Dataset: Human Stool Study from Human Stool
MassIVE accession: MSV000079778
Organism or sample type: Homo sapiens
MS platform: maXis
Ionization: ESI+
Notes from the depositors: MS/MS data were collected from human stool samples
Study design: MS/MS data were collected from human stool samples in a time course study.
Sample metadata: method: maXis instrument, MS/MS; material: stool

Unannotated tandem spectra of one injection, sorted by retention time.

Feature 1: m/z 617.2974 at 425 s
strong (>30%): 148.0761 166.0862
medium (5-30%): 149.0816 167.0888 180.1010 273.1621 283.1468 291.1731 301.1563 615.1805

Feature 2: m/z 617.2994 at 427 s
strong (>30%): 615.1807
medium (5-30%): 148.0740 150.0916 166.0845 180.1007 202.0843 299.1442 313.1527 315.1622 556.1689

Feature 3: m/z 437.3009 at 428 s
strong (>30%): 204.1750 267.2057 276.1936 277.1994 311.1332 339.2278
medium (5-30%): 146.0912 171.1180 210.1537 340.2365

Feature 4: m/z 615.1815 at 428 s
strong (>30%): 148.0760 180.1032 202.0839 615.1790
medium (5-30%): 166.0834 303.1674 313.1529 315.1678 327.1607 556.1652

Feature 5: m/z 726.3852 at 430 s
strong (>30%): 180.1022 416.2016 541.2795 601.3088 726.3906
medium (5-30%): 126.0894 166.0842 470.2748 583.2930 595.3652

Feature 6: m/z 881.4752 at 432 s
strong (>30%): 464.2191 465.2269 589.3049 881.4865
medium (5-30%): 129.1001 180.0998 466.2281 590.3049 595.3554 756.4036

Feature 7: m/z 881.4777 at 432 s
strong (>30%): 129.1029 180.1028 464.2213 465.2226 589.3046 881.4783
medium (5-30%): 201.1210 217.0814 590.3084 593.3347

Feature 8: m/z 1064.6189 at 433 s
strong (>30%): 595.3520 596.3544
medium (5-30%): 126.0568 129.1057 138.0548 159.0826 315.1630 470.2660 597.3565
weak (<5%): 204.0827

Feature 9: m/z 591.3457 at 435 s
strong (>30%): 144.1009 180.1024 470.2667 591.3467
medium (5-30%): 126.0916 130.0869 145.1004 204.1231 301.1546 345.1808

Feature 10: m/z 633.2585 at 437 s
strong (>30%): 180.1012 299.1370 300.1415 427.1518 510.1439
medium (5-30%): 269.1653 335.1756 345.1466 429.1776 511.1427

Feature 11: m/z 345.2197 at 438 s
strong (>30%): 146.0574 147.0551 184.0739 198.0935 205.0602 219.0755 284.2037 285.1986
medium (5-30%): 202.0777 240.2330

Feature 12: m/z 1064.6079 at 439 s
strong (>30%): 595.3527 596.3518
medium (5-30%): 155.0813 180.1070 204.0903 471.2766 595.4362 597.3575 617.3391 618.3091
